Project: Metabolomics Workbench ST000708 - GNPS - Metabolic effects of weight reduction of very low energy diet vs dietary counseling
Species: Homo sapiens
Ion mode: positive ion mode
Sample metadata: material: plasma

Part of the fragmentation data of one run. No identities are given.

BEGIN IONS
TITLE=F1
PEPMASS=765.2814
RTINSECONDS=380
580.5354 100
624.5030 44
579.5326 15
END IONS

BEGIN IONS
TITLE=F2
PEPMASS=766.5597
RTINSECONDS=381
766.5635 100
625.5159 41
184.0722 14
581.5400 6
END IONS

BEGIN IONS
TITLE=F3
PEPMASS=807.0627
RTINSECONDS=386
747.4868 100
184.0728 98
623.4983 92
748.4976 79
624.5027 58
601.5104 22
807.0729 21
146.9802 12
602.5336 7
124.9979 5
804.9667 5
601.5396 5
185.0738 5
803.9823 5
END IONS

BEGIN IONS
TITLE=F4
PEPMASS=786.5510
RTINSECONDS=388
184.0724 100
185.0752 49
186.0770 22
784.0806 13
124.9994 5
END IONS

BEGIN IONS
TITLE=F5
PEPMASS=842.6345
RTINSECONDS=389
784.5827 100
842.6295 27
184.0722 12
END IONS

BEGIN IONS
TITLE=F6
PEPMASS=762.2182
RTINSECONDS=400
184.0731 100
185.0758 33
186.0775 13
760.1551 6
END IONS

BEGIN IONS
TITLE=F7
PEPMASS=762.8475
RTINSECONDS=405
184.0727 100
185.0754 39
186.0769 16
760.1537 8
124.9991 5
END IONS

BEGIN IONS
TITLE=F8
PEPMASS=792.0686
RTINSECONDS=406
651.5330 100
184.0722 79
792.0743 16
774.5649 5
END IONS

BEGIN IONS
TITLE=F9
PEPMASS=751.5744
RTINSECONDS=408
362.2765 100
361.2727 88
390.2749 70
610.5256 67
391.2786 66
388.2922 15
733.5349 12
387.2885 11
485.2863 8
364.2610 7
484.2794 6
203.1787 6
365.2636 5
292.2989 4
293.3011 4
184.0725 4
609.5208 4
END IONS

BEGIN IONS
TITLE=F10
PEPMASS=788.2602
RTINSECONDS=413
184.0723 100
185.0752 39
186.0766 15
786.0873 9
124.9993 4
END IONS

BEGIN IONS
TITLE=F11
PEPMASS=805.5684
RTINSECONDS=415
805.5726 100
502.3300 13
506.3606 10
184.0748 5
663.4319 4
603.5348 4
765.4693 2
663.9505 2
803.0070 2
507.3727 2
603.5126 2
502.2524 2
664.2839 1
787.6526 1
718.5566 1
185.0709 1
664.2339 1
504.3562 1
319.2300 1
503.3260 1
668.3124 1
622.5717 1
END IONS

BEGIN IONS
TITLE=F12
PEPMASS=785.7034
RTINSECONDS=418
184.0721 100
185.0761 8
END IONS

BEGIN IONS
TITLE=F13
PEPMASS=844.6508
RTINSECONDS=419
786.5988 100
184.0722 13
END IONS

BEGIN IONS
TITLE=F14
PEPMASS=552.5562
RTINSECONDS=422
534.5242 100
264.2685 76
282.2780 11
516.5144 10
252.2686 7
END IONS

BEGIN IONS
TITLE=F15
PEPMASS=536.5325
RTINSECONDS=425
536.5291 100
265.2704 33
264.2669 19
266.2734 18
518.5175 8
283.2827 4
253.2691 3
284.2842 2
506.5215 2
252.2688 2
282.2794 2
254.2720 1
END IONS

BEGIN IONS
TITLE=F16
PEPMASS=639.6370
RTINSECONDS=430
639.6341 100
88.1136 50
534.5191 31
621.5796 22
552.5374 14
264.2700 9
534.5366 9
603.5342 6
339.3157 3
552.5168 3
621.5967 3
END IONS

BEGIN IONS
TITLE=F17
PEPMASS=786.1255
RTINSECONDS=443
184.0728 100
END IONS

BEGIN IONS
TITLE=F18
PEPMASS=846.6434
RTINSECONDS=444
788.6157 100
846.6420 89
184.0728 15
END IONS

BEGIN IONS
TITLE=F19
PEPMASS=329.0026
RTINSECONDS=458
98.9852 100
329.0034 55
174.9937 37
252.9953 34
176.9895 25
251.0011 20
80.9730 6
END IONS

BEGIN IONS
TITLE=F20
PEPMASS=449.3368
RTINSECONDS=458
419.3075 100
410.3086 24
59.0624 20
162.9450 9
222.0183 8
419.8104 7
262.2488 7
428.8091 6
419.3475 4
END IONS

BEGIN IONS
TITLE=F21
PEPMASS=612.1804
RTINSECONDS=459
612.1801 100
577.5043 85
576.4944 18
357.0703 17
355.0660 14
356.0714 11
313.2674 11
338.2728 10
269.0033 10
314.2743 9
357.0505 6
576.5203 6
223.0763 6
221.0781 5
END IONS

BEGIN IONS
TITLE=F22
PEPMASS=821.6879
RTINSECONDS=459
762.5739 100
638.5801 57
END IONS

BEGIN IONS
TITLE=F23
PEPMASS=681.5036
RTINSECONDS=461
664.4529 100
608.3919 22
552.3337 16
496.2693 12
551.3226 4
END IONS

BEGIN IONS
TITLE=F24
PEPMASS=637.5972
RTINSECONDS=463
602.5192 100
340.2906 10
620.5323 10
337.2739 7
339.2885 7
338.2744 7
END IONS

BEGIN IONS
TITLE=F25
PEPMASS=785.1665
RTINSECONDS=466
184.0737 100
766.6516 32
767.6207 21
767.6638 21
264.2670 15
604.5942 12
265.2802 5
605.5936 4
185.0815 4
END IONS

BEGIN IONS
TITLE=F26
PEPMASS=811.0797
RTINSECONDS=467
751.5778 100
627.5862 65
184.0729 36
752.6035 16
792.6761 8
752.5494 8
787.6561 7
628.5772 7
792.6502 6
264.2707 5
808.5728 5
750.5864 4
END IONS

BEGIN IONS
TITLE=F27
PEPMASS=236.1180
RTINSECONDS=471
159.0649 100
180.1097 16
219.1175 13
124.0888 12
END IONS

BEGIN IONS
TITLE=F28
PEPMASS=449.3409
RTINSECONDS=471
59.0637 100
419.3221 42
419.3460 13
262.1622 7
366.2105 6
END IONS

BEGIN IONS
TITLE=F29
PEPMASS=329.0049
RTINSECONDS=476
98.9839 100
329.0042 69
176.9852 31
174.9911 31
252.9962 27
250.9994 20
139.0117 5
253.0082 5
END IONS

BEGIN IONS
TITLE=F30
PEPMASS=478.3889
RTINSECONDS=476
88.1133 100
478.3920 82
427.8354 7
418.3254 7
266.9865 6
END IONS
